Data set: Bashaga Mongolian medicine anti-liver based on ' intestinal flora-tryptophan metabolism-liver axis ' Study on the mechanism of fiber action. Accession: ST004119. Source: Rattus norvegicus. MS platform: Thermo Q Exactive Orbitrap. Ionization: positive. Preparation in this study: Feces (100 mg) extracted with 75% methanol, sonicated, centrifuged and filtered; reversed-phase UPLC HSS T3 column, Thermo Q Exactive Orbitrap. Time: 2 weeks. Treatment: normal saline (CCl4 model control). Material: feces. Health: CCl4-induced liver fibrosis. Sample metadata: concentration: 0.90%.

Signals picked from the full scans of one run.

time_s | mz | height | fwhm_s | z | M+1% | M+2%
697 | 324.2017 | 3.7e5 | 94 | - | - | -
697 | 423.3620 | 3.4e5 | 13 | - | - | -
697 | 126.0665 | 2.5e5 | 28 | - | - | -
697 | 173.0857 | 2.1e5 | 39 | - | - | -
697 | 385.2927 | 2.1e5 | 21 | - | - | -
697 | 137.0250 | 1.9e5 | 43 | - | - | -
697 | 577.3191 | 1.9e5 | 13 | - | - | -
697 | 359.2031 | 1.9e5 | 30 | - | - | -
697 | 385.3832 | 1.8e5 | 26 | - | - | -
699 | 520.4211 | 1.7e6 | 9 | - | - | -
699 | 432.3684 | 1.0e6 | 6 | - | - | -
699 | 281.2476 | 7.0e5 | 13 | - | - | -
699 | 309.2788 | 6.2e5 | 13 | - | - | -
699 | 334.3104 | 4.1e5 | 6 | - | - | -
699 | 439.3195 | 3.7e5 | 11 | - | - | -
699 | 297.2423 | 3.6e5 | 6 | - | - | -
699 | 263.2371 | 3.3e5 | 11 | - | - | -
699 | 670.3644 | 2.8e5 | 26 | - | - | -
699 | 187.1268 | 2.2e5 | 47 | - | - | -
699 | 855.8714 | 1.7e5 | 17 | - | - | -
701 | 125.0712 | 1.9e5 | 39 | - | - | -
701 | 443.8075 | 1.8e5 | 26 | - | - | -
704 | 130.1544 | 9.2e5 | 39 | - | - | -
704 | 112.5200 | 6.2e5 | 15 | - | - | -
704 | 577.4824 | 4.9e5 | 19 | - | - | -
704 | 381.3514 | 3.5e5 | 13 | - | - | -
704 | 463.3424 | 2.5e5 | 30 | - | - | -
704 | 155.9938 | 2.1e5 | 19 | - | - | -
704 | 221.0119 | 1.8e5 | 17 | - | - | -
704 | 465.8212 | 1.8e5 | 45 | - | - | -
704 | 132.1021 | 1.7e5 | 17 | - | - | -
706 | 425.3780 | 1.9e6 | 13 | - | - | -
706 | 443.3526 | 7.8e5 | 9 | - | - | -
706 | 310.3105 | 5.2e5 | 9 | - | - | -
706 | 483.3444 | 5.1e5 | 9 | - | - | -
708 | 346.3106 | 1.8e6 | 6 | - | - | -
708 | 217.1956 | 2.1e5 | 13 | - | - | -
708 | 179.0640 | 1.8e5 | 28 | - | - | -
710 | 201.2352 | 8.4e5 | 41 | 1 | 14 | -
710 | 454.3409 | 5.2e5 | 17 | - | - | -
710 | 414.3480 | 3.4e5 | 9 | - | - | -
710 | 856.6094 | 3.4e5 | 21 | - | - | -
710 | 360.8573 | 3.4e5 | 28 | - | - | -
710 | 556.3121 | 2.9e5 | 43 | - | - | -
710 | 200.2073 | 2.7e5 | 13 | - | - | -
710 | 189.1640 | 2.3e5 | 24 | - | - | -
710 | 144.1385 | 2.2e5 | 15 | - | - | -
710 | 143.9590 | 1.7e5 | 11 | - | - | -
710 | 130.1989 | 1.3e5 | 26 | - | - | -
712 | 427.3572 | 1.9e6 | 9 | 1 | 45 | -
712 | 401.3418 | 1.3e6 | 17 | - | - | -
712 | 610.1839 | 5.7e5 | 26 | 1 | 40 | 33
712 | 545.3237 | 5.5e5 | 11 | - | - | -
712 | 855.3705 | 5.5e5 | 17 | - | - | -
712 | 620.5247 | 3.7e5 | 34 | - | - | -
712 | 854.1322 | 2.9e5 | 24 | - | - | -
712 | 331.2068 | 2.4e5 | 13 | - | - | -
712 | 614.4478 | 2.3e5 | 13 | - | - | -
712 | 389.2484 | 2.2e5 | 13 | - | - | -
712 | 279.1998 | 2.0e5 | 19 | - | - | -
712 | 245.2309 | 1.9e5 | 41 | - | - | -
712 | 507.3686 | 1.1e5 | 30 | - | - | -
714 | 256.2636 | 1.5e6 | 15 | - | - | -
714 | 399.3260 | 8.9e5 | 6 | - | - | -
714 | 855.6235 | 3.9e5 | 17 | - | - | -
714 | 360.2281 | 3.1e5 | 17 | - | - | -
714 | 587.4666 | 2.6e5 | 26 | - | - | -
714 | 833.4795 | 2.3e5 | 11 | - | - | -
714 | 172.1526 | 1.9e5 | 21 | - | - | -
716 | 411.3260 | 9.4e5 | 13 | - | - | -
716 | 203.1797 | 2.1e5 | 13 | - | - | -
719 | 432.3599 | 1.2e6 | 9 | 1 | 35 | -
719 | 411.3623 | 1.1e6 | 19 | 1 | 24 | -
719 | 130.1545 | 1.0e6 | 41 | - | - | -
719 | 201.2353 | 8.2e5 | 37 | - | - | -
719 | 132.0354 | 8.1e5 | 54 | - | - | -
719 | 431.3524 | 7.9e5 | 9 | - | - | -
719 | 469.3296 | 7.5e5 | 9 | 1 | 29 | -
719 | 423.3235 | 6.3e5 | 9 | - | - | -
719 | 424.3270 | 5.4e5 | 28 | - | - | -
719 | 537.3955 | 4.9e5 | 17 | 1 | 20 | -
719 | 369.3264 | 4.3e5 | 13 | - | - | -
719 | 557.4450 | 3.6e5 | 13 | - | - | -
719 | 426.2337 | 2.8e5 | 43 | - | - | -
719 | 573.3172 | 2.8e5 | 19 | - | - | -
719 | 149.1326 | 2.8e5 | 6 | - | - | -
719 | 336.3259 | 2.7e5 | 11 | - | - | -
719 | 145.9807 | 2.6e5 | 47 | - | - | -
719 | 782.8177 | 2.5e5 | 11 | - | - | -
719 | 200.3144 | 2.4e5 | 21 | - | - | -
719 | 191.1795 | 2.0e5 | 19 | - | - | -
719 | 303.2725 | 1.8e5 | 17 | - | - | -
719 | 615.7897 | 1.7e5 | 28 | - | - | -
719 | 205.1954 | 1.6e5 | 15 | - | - | -
719 | 891.5217 | 9.7e4 | 19 | - | - | -
719 | 369.2615 | 9.3e4 | 32 | - | - | -
721 | 371.3674 | 1.2e6 | 19 | 1 | 28 | -
721 | 319.2633 | 5.2e5 | 6 | - | - | -
721 | 179.9857 | 4.2e5 | 13 | - | - | -
721 | 647.4849 | 3.4e5 | 19 | - | - | -
721 | 382.2434 | 3.4e5 | 26 | - | - | -
721 | 603.3650 | 2.5e5 | 28 | - | - | -
721 | 693.4751 | 2.5e5 | 13 | - | - | -
721 | 677.4815 | 2.0e5 | 26 | - | - | -
721 | 313.1410 | 1.6e5 | 24 | - | - | -
723 | 110.5222 | 1.1e6 | 15 | - | - | -
723 | 298.3104 | 6.7e5 | 6 | - | - | -
723 | 122.0716 | 6.0e5 | 11 | - | - | -
723 | 130.5335 | 4.3e5 | 11 | - | - | -
723 | 864.6236 | 2.7e5 | 19 | - | - | -
723 | 805.4840 | 2.5e5 | 64 | - | - | -
723 | 123.9411 | 2.3e5 | 30 | - | - | -
723 | 330.3003 | 2.0e5 | 13 | - | - | -
723 | 156.0422 | 1.9e5 | 15 | - | - | -
723 | 148.0870 | 1.9e5 | 30 | - | - | -
723 | 113.5189 | 9.6e4 | 11 | - | - | -
725 | 112.5200 | 8.6e5 | 30 | - | - | -
725 | 854.8695 | 2.4e5 | 30 | - | - | -
725 | 270.3306 | 2.0e5 | 15 | - | - | -
725 | 854.6309 | 1.5e5 | 24 | - | - | -
727 | 130.1634 | 1.0e6 | 75 | - | - | -
727 | 941.6161 | 3.9e5 | 17 | - | - | -
727 | 645.4123 | 3.3e5 | 28 | - | - | -
727 | 811.8398 | 2.3e5 | 11 | - | - | -
727 | 130.1692 | 2.3e5 | 19 | - | - | -
727 | 147.9312 | 2.1e5 | 36 | - | - | -
727 | 774.4118 | 1.0e5 | 34 | - | - | -
729 | 140.0819 | 6.7e5 | 15 | - | - | -
729 | 101.0714 | 6.0e5 | 9 | - | - | -
729 | 101.0351 | 5.6e5 | 13 | - | - | -
729 | 110.0717 | 5.4e5 | 9 | - | - | -
729 | 142.9838 | 3.0e5 | 54 | - | - | -
729 | 108.5180 | 2.9e5 | 58 | - | - | -
729 | 136.0871 | 2.4e5 | 17 | - | - | -
729 | 854.3823 | 2.2e5 | 15 | - | - | -
729 | 140.9853 | 2.1e5 | 17 | - | - | -
729 | 279.1591 | 1.1e5 | 26 | - | - | -
729 | 180.0221 | 9.7e4 | 21 | - | - | -
731 | 130.1547 | 1.1e6 | 28 | - | - | -
731 | 425.3045 | 5.8e5 | 6 | - | - | -
731 | 112.5183 | 4.2e5 | 19 | - | - | -
731 | 196.0170 | 2.8e5 | 9 | - | - | -
731 | 119.1264 | 1.2e5 | 24 | - | - | -
731 | 430.8871 | 1.1e5 | 26 | - | - | -
734 | 228.0077 | 4.5e5 | 45 | - | - | -
734 | 165.9910 | 3.8e5 | 41 | - | - | -
734 | 114.0170 | 3.4e5 | 39 | - | - | -
734 | 143.9590 | 2.5e5 | 13 | - | - | -
734 | 185.9891 | 2.2e5 | 15 | - | - | -
734 | 200.2672 | 2.1e5 | 13 | - | - | -
734 | 840.6088 | 2.1e5 | 19 | - | - | -
734 | 936.6624 | 1.9e5 | 15 | - | - | -
734 | 432.2664 | 1.5e5 | 17 | - | - | -
734 | 562.4005 | 1.5e5 | 24 | - | - | -
734 | 711.3824 | 1.3e5 | 24 | - | - | -
736 | 628.1945 | 9.1e5 | 7 | - | - | -
736 | 855.3715 | 6.6e5 | 11 | - | - | -
736 | 532.8551 | 5.7e5 | 51 | - | - | -
736 | 133.5302 | 4.9e5 | 56 | - | - | -
736 | 121.0237 | 4.7e5 | 43 | - | - | -
736 | 856.3600 | 4.4e5 | 9 | - | - | -
736 | 442.3014 | 3.5e5 | 41 | - | - | -
736 | 243.9416 | 3.3e5 | 11 | - | - | -
736 | 185.0078 | 2.5e5 | 52 | - | - | -
736 | 115.9645 | 1.9e5 | 15 | - | - | -
736 | 314.3053 | 1.9e5 | 19 | - | - | -
736 | 359.2035 | 1.7e5 | 13 | - | - | -
736 | 403.1940 | 1.6e5 | 60 | - | - | -
736 | 630.4053 | 9.7e4 | 15 | - | - | -
736 | 765.5345 | 9.4e4 | 17 | - | - | -
738 | 875.5706 | 5.5e5 | 7 | - | - | -
738 | 413.3416 | 4.3e5 | 11 | - | - | -
738 | 675.3197 | 3.0e5 | 37 | - | - | -
738 | 181.9496 | 1.9e5 | 19 | - | - | -
738 | 600.4329 | 1.6e5 | 32 | - | - | -
738 | 110.5190 | 1.4e5 | 34 | - | - | -
740 | 295.2634 | 1.8e6 | 6 | - | - | -
740 | 130.1542 | 1.2e6 | 39 | - | - | -
740 | 352.2847 | 9.6e5 | 6 | - | - | -
740 | 263.2372 | 9.6e5 | 6 | - | - | -
740 | 203.9713 | 9.6e5 | 56 | - | - | -
740 | 403.3574 | 6.8e5 | 9 | - | - | -
740 | 243.0025 | 6.8e5 | 47 | - | - | -
740 | 831.5440 | 4.7e5 | 6 | - | - | -
740 | 397.3832 | 3.8e5 | 15 | - | - | -
740 | 133.0332 | 3.6e5 | 15 | - | - | -
740 | 366.2643 | 3.5e5 | 13 | - | - | -
740 | 617.4754 | 2.8e5 | 13 | - | - | -
742 | 423.3624 | 1.2e6 | 15 | 1 | 43 | -
742 | 293.2477 | 3.1e5 | 13 | - | - | -
742 | 208.0210 | 2.9e5 | 34 | - | - | -
742 | 248.1495 | 2.9e5 | 34 | - | - | -
742 | 392.3847 | 2.0e5 | 34 | - | - | -
744 | 110.5223 | 8.1e5 | 36 | - | - | -
744 | 125.0843 | 5.8e5 | 19 | - | - | -
744 | 173.2095 | 2.3e5 | 41 | - | - | -
744 | 399.3258 | 1.7e5 | 15 | - | - | -
747 | 165.0913 | 7.5e5 | 15 | - | - | -
747 | 201.2353 | 7.0e5 | 21 | - | - | -
747 | 401.3420 | 4.2e5 | 8 | - | - | -
747 | 302.3056 | 1.5e5 | 41 | - | - | -
749 | 362.8997 | 1.4e6 | 67 | - | - | -
749 | 468.3569 | 1.0e6 | 15 | - | - | -
749 | 553.3901 | 9.4e5 | 9 | - | - | -
749 | 132.0354 | 8.0e5 | 39 | - | - | -
749 | 589.4827 | 7.9e5 | 11 | 1 | 41 | -
749 | 629.4753 | 7.6e5 | 17 | 1 | 56 | -
749 | 628.5510 | 6.6e5 | 9 | - | - | -
749 | 312.3263 | 6.2e5 | 9 | - | - | -
749 | 531.4090 | 4.7e5 | 8 | - | - | -
749 | 620.5247 | 4.0e5 | 21 | 1 | 45 | -
749 | 142.9869 | 3.4e5 | 45 | - | - | -
749 | 617.8324 | 3.0e5 | 30 | - | - | -
749 | 126.0665 | 2.6e5 | 56 | - | - | -
749 | 556.4060 | 2.6e5 | 34 | - | - | -
749 | 538.5391 | 2.6e5 | 15 | - | - | -
749 | 473.3088 | 2.4e5 | 41 | - | - | -
749 | 628.4635 | 2.2e5 | 15 | - | - | -
749 | 592.5275 | 2.2e5 | 11 | - | - | -
749 | 465.1656 | 2.2e5 | 15 | - | - | -
749 | 211.0105 | 2.1e5 | 17 | - | - | -
749 | 627.4944 | 1.9e5 | 26 | - | - | -
749 | 358.2955 | 1.7e5 | 9 | - | - | -
749 | 498.3637 | 1.0e5 | 15 | - | - | -
749 | 694.4792 | 1.0e5 | 15 | - | - | -
749 | 410.3111 | 9.9e4 | 17 | - | - | -
751 | 559.5175 | 1.1e6 | 15 | 1 | 35 | -
751 | 284.9110 | 9.8e5 | 28 | - | - | -
751 | 447.8774 | 7.8e5 | 54 | - | - | -
751 | 537.5357 | 4.4e5 | 21 | - | - | -
751 | 423.3257 | 4.2e5 | 6 | - | - | -
751 | 584.4227 | 3.6e5 | 17 | - | - | -
751 | 615.4963 | 3.1e5 | 15 | - | - | -
751 | 797.5797 | 2.6e5 | 17 | - | - | -
751 | 570.5453 | 2.4e5 | 13 | - | - | -
751 | 172.1527 | 2.0e5 | 13 | - | - | -
751 | 825.5543 | 2.0e5 | 17 | - | - | -
751 | 100.9571 | 1.9e5 | 13 | - | - | -
751 | 456.2808 | 1.7e5 | 21 | - | - | -
751 | 158.1541 | 1.7e5 | 13 | - | - | -
751 | 632.3624 | 1.1e5 | 17 | - | - | -
751 | 499.2735 | 1.1e5 | 21 | - | - | -
751 | 806.4869 | 9.7e4 | 17 | - | - | -
753 | 112.0510 | 7.5e5 | 23 | - | - | -
753 | 244.9979 | 2.6e5 | 41 | - | - | -
753 | 853.8804 | 2.3e5 | 15 | 2 | 114 | -
753 | 659.4856 | 2.1e5 | 15 | - | - | -
753 | 534.2969 | 2.0e5 | 13 | - | - | -
753 | 135.0806 | 9.6e4 | 15 | - | - | -
755 | 310.3104 | 1.9e6 | 9 | - | - | -
755 | 167.0929 | 3.4e5 | 15 | - | - | -
755 | 149.0824 | 2.4e5 | 19 | - | - | -
757 | 192.9446 | 1.6e6 | 95 | - | - | -
757 | 277.9222 | 1.5e6 | 71 | - | - | -
757 | 462.4634 | 8.1e5 | 39 | 1 | 34 | -
757 | 112.5201 | 6.3e5 | 15 | - | - | -
757 | 321.2791 | 4.7e5 | 6 | - | - | -
757 | 857.5986 | 3.4e5 | 17 | - | - | -
757 | 200.2596 | 3.3e5 | 6 | - | - | -
757 | 255.2107 | 2.9e5 | 13 | - | - | -
757 | 233.9712 | 2.8e5 | 26 | - | - | -
757 | 286.9065 | 2.8e5 | 32 | - | - | -
757 | 110.0717 | 2.8e5 | 13 | - | - | -
757 | 530.8126 | 2.7e5 | 28 | - | - | -
757 | 141.9587 | 2.3e5 | 13 | - | - | -
757 | 589.4279 | 2.1e5 | 19 | - | - | -
757 | 325.9374 | 1.9e5 | 21 | - | - | -
757 | 130.1193 | 9.6e4 | 13 | - | - | -
757 | 426.2334 | 9.4e4 | 13 | - | - | -
759 | 689.4005 | 4.4e5 | 36 | - | - | -
759 | 615.7898 | 2.3e5 | 30 | - | - | -
761 | 371.3157 | 1.7e6 | 13 | - | - | -
761 | 259.1904 | 3.2e5 | 6 | - | - | -
764 | 415.3571 | 2.0e6 | 11 | 1 | 32 | -
764 | 437.3392 | 1.8e6 | 9 | 1 | 37 | -
764 | 397.3467 | 1.5e6 | 11 | 1 | 32 | -
764 | 663.4536 | 7.6e5 | 24 | 1 | 43 | -
764 | 685.4352 | 5.0e5 | 19 | 1 | 46 | -
764 | 383.3675 | 2.8e5 | 11 | - | - | -
766 | 411.3620 | 7.9e5 | 15 | - | - | -
766 | 200.2030 | 2.0e5 | 15 | - | - | -
766 | 477.3939 | 1.4e5 | 13 | - | - | -
766 | 113.0714 | 1.1e5 | 28 | - | - | -
766 | 430.8874 | 1.1e5 | 13 | - | - | -
768 | 445.8348 | 4.2e5 | 32 | - | - | -
768 | 245.2308 | 2.2e5 | 32 | - | - | -
770 | 584.2631 | 1.3e6 | 9 | - | - | -
770 | 585.2697 | 1.2e6 | 6 | - | - | -
770 | 425.3780 | 1.1e6 | 9 | 1 | 36 | -
770 | 709.5142 | 1.5e5 | 13 | - | - | -
772 | 587.3835 | 3.1e5 | 15 | - | - | -
774 | 605.4755 | 4.6e5 | 11 | - | - | -
